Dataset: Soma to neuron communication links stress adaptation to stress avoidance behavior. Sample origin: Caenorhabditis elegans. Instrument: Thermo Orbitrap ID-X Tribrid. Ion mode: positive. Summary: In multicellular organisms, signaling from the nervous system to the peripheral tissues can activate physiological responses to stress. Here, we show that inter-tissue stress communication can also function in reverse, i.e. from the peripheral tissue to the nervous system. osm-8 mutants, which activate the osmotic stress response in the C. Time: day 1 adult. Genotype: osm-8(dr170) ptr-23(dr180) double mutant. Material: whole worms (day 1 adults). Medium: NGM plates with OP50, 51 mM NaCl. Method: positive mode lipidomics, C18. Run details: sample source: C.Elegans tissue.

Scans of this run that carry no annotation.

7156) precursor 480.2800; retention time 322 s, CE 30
(59.042,0.361) (88.112,1.000) (89.116,0.334) (354.994,0.404)

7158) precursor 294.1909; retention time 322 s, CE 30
(61.817,0.906) (98.555,0.786) (110.008,0.871) (146.106,1.000) (204.514,0.881) (267.690,0.887)

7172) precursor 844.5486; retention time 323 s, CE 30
(184.073,1.000) (185.077,0.030) (661.480,0.040)

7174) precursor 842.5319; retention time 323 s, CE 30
(184.073,1.000) (185.077,0.053) (659.462,0.103)

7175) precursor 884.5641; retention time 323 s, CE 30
(184.073,1.000) (186.397,0.032)

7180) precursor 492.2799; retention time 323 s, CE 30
(74.014,0.106) (102.127,1.000) (156.282,0.105) (178.590,0.103) (201.577,0.091)

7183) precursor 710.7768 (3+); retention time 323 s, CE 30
(184.073,0.194) (202.107,0.289) (216.123,1.000) (217.127,0.090) (284.187,0.142) (284.684,0.070) (285.183,0.133) (298.201,0.111) (325.725,0.154) (326.217,0.079) (367.258,0.062) (391.743,0.149) (432.783,0.125) (485.289,0.147) (486.286,0.066) (499.304,0.110) (533.334,0.183) (533.839,0.118) (545.007,0.080) (567.367,0.091) (568.369,0.065) (572.041,0.094) (572.374,0.072) (639.070,0.135) (639.405,0.199) (639.742,0.124) (640.075,0.107) (699.408,0.132) (710.775,0.709) (768.460,0.111) (917.070,0.185) (917.573,0.060) (982.577,0.139) (983.590,0.059) (1265.751,0.076) (1985.625,0.062)

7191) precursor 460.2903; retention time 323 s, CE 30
(59.061,0.551) (88.112,1.000) (102.127,0.562) (119.085,0.671) (123.117,0.673) (202.108,0.658) (451.245,0.337)

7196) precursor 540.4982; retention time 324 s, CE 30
(89.060,0.510) (133.086,0.480) (263.921,0.213) (540.494,1.000)

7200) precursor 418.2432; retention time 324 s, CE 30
(88.112,1.000) (99.044,0.721) (102.128,0.603) (169.209,0.523)

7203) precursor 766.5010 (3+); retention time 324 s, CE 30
(166.159,0.123) (184.073,1.000) (184.170,0.328) (202.107,0.398) (216.123,0.673) (284.186,0.118) (285.182,0.243) (325.721,0.149) (326.223,0.087) (334.727,0.096) (375.767,0.137) (391.742,0.104) (426.271,0.151) (432.781,0.097) (476.317,0.258) (485.287,0.209) (517.358,0.105) (533.332,0.135) (567.361,0.096) (568.362,0.112) (617.912,0.118) (618.411,0.089) (628.750,0.125) (666.760,0.106) (695.786,0.132) (696.124,0.088) (733.797,0.094) (766.509,0.118) (768.465,0.146) (868.554,0.111) (1001.132,0.101) (1001.635,0.132) (1002.140,0.095) (1151.724,0.113) (1152.743,0.094) (1265.755,0.087)

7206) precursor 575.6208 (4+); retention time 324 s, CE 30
(179.936,0.095) (184.170,0.156) (202.107,0.408) (216.123,0.397) (284.184,0.131) (284.683,0.453) (285.184,0.233) (334.728,0.172) (335.233,0.117) (391.746,0.111) (412.272,0.109) (412.607,0.142) (426.272,0.175) (485.287,0.268) (506.671,0.155) (521.841,0.172) (522.095,0.157) (522.592,0.119) (528.333,0.130) (551.100,0.119) (575.619,1.000) (585.381,0.198) (667.762,0.120) (667.920,0.094) (668.098,0.114) (668.430,0.165) (699.408,0.154) (717.959,0.115) (718.466,0.160) (774.987,0.155) (819.306,0.109)

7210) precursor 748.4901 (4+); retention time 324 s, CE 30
(302.573,0.177) (374.869,0.206) (596.781,0.179) (607.486,0.206) (748.486,1.000) (1084.940,0.177)

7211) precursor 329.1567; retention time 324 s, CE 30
(57.353,0.867) (91.218,0.750) (121.543,0.731) (140.352,0.651) (142.163,0.718) (143.343,0.701) (191.215,0.739) (329.156,1.000)

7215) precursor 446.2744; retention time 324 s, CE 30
(59.060,0.352) (71.894,0.285) (88.112,1.000) (102.127,0.268) (158.123,0.283)

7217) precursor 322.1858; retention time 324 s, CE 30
(58.646,0.877) (65.009,0.810) (75.218,0.983) (101.246,0.764) (289.356,1.000)

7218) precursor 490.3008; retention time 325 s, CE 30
(88.112,1.000) (99.044,0.395) (100.112,0.478) (172.904,0.346)

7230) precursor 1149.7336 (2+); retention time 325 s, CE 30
(166.159,0.281) (184.169,0.572) (202.108,0.229) (216.123,0.535) (284.186,0.111) (285.181,0.250) (298.202,0.175) (367.260,0.150) (385.268,0.167) (467.356,0.081) (485.287,0.118) (499.304,0.143) (567.366,0.078) (568.361,0.102) (668.453,0.075) (759.491,0.091) (759.994,0.070) (768.460,0.101) (782.478,0.083) (851.537,0.095) (901.081,0.094) (901.586,0.074) (942.621,0.101) (958.601,0.094) (999.146,0.079) (999.642,0.124) (1000.146,0.071) (1043.182,0.115) (1100.206,0.078) (1149.736,1.000) (1718.079,0.083) (1719.074,0.081) (1832.141,0.080) (1833.081,0.079) (2001.291,0.075) (2002.243,0.087)

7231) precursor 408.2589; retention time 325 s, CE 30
(88.112,1.000) (97.065,0.733) (99.045,0.803) (382.149,0.844)

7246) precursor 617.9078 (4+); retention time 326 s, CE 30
(184.075,0.171) (184.170,0.177) (202.108,0.174) (271.612,0.131) (284.682,0.126) (334.729,0.148) (375.769,0.277) (507.002,0.171) (560.551,0.138) (585.374,0.176) (617.909,1.000) (647.790,0.125) (668.443,0.135) (717.960,0.160) (792.438,0.130) (868.559,0.225)

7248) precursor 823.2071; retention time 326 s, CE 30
(86.096,0.039) (184.073,1.000) (184.169,0.037) (185.076,0.064) (202.107,0.041) (285.180,0.032)

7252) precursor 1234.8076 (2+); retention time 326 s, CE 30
(184.169,0.371) (202.107,0.070) (284.184,0.058) (285.183,0.141) (333.907,0.044) (385.273,0.056) (431.380,0.044) (467.347,0.081) (609.411,0.052) (668.446,0.047) (669.457,0.044) (750.519,0.080) (760.496,0.054) (800.537,0.073) (942.609,0.044) (1042.682,0.074) (1043.174,0.062) (1079.666,0.049) (1083.704,0.052) (1084.224,0.114) (1234.814,1.000) (1719.080,0.072) (2001.275,0.062) (2002.291,0.052) (2285.428,0.054)

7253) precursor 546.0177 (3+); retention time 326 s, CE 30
(176.162,0.809) (196.268,0.881) (229.811,0.826) (236.422,0.862) (267.926,0.689) (575.642,1.000) (1179.367,0.786)

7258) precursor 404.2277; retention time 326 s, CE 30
(60.081,0.307) (88.112,1.000) (99.044,0.388) (185.952,0.372)

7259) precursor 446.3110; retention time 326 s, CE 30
(59.060,0.309) (77.968,0.234) (88.112,1.000) (238.969,0.257)

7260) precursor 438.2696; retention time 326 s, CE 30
(133.085,1.000) (149.023,0.935) (150.027,0.715) (198.044,0.572) (399.956,0.490)

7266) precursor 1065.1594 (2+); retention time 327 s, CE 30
(166.159,0.222) (202.107,0.250) (216.123,1.000) (217.126,0.097) (284.185,0.126) (285.181,0.238) (298.201,0.287) (367.259,0.113) (391.744,0.122) (485.286,0.164) (499.300,0.154) (533.332,0.150) (533.834,0.087) (568.364,0.083) (574.376,0.067) (581.378,0.153) (674.920,0.138) (675.421,0.083) (699.403,0.080) (715.964,0.070) (768.465,0.072) (782.477,0.098) (816.509,0.104) (817.016,0.078) (857.540,0.073) (858.053,0.096) (958.598,0.106) (982.585,0.091) (1051.650,0.065) (1065.170,0.589) (1265.767,0.109) (1266.766,0.079) (1548.937,0.097) (1549.930,0.090) (1832.131,0.111) (1833.114,0.138)

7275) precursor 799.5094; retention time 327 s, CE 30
(86.096,0.047) (184.073,1.000) (185.077,0.097)

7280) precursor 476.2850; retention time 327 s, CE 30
(50.924,0.887) (59.060,0.908) (88.112,1.000) (97.064,0.952) (213.074,0.758)

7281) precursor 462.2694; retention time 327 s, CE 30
(88.112,1.000) (102.128,0.842) (167.008,0.466) (169.085,0.515) (314.141,0.421)

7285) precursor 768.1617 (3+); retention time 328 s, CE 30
(166.159,0.067) (184.073,1.000) (184.170,0.127) (202.107,0.169) (203.112,0.052) (216.123,0.177) (284.184,0.049) (284.684,0.068) (285.183,0.131) (298.201,0.067) (325.723,0.060) (335.228,0.046) (375.768,0.050) (433.282,0.051) (467.813,0.041) (476.821,0.080) (485.290,0.078) (533.336,0.065) (533.831,0.050) (534.334,0.043) (567.373,0.055) (568.367,0.084) (575.371,0.056) (618.406,0.051) (667.093,0.061) (695.792,0.069) (696.119,0.102) (696.453,0.087) (696.788,0.050) (725.436,0.043) (734.126,0.054) (768.164,0.293) (869.557,0.050) (1152.724,0.058) (1153.739,0.047) (1267.790,0.040)

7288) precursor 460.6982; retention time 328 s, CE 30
(59.060,0.922) (88.112,0.813) (119.086,1.000) (135.080,0.418)

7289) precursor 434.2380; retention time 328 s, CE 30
(54.191,0.314) (74.096,0.480) (75.160,0.318) (88.112,1.000) (149.023,0.871)

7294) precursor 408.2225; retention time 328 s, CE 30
(72.085,0.760) (97.066,0.903) (99.044,1.000) (113.012,0.786)

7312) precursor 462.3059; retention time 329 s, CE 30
(50.024,0.394) (59.060,0.457) (75.967,0.325) (88.112,1.000) (97.064,0.447) (102.128,0.352) (219.098,0.417)

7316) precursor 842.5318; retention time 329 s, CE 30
(184.073,1.000) (185.076,0.069) (659.465,0.326) (660.466,0.033) (783.461,0.050)

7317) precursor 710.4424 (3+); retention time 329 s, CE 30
(166.159,0.112) (202.107,0.423) (216.123,1.000) (217.126,0.141) (284.186,0.214) (284.682,0.249) (285.182,0.378) (298.200,0.246) (325.723,0.147) (391.745,0.150) (392.244,0.126) (426.273,0.109) (426.773,0.136) (432.785,0.153) (433.284,0.135) (485.286,0.233) (486.287,0.114) (533.333,0.227) (533.835,0.271) (567.364,0.110) (568.031,0.130) (568.366,0.161) (572.368,0.137) (572.708,0.139) (639.073,0.150) (639.404,0.518) (639.734,0.392) (640.074,0.140) (699.407,0.132) (768.469,0.189) (769.466,0.122) (775.478,0.098) (917.064,0.330) (917.574,0.156) (982.584,0.183) (983.588,0.198)

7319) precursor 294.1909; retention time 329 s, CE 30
(51.809,0.881) (66.386,0.836) (81.286,0.902) (90.524,0.886) (101.530,1.000) (181.669,0.917)

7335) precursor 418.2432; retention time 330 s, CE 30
(88.112,1.000) (102.127,0.425) (109.101,0.446) (326.067,0.389)

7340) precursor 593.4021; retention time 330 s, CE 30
(269.741,0.073) (593.403,1.000)
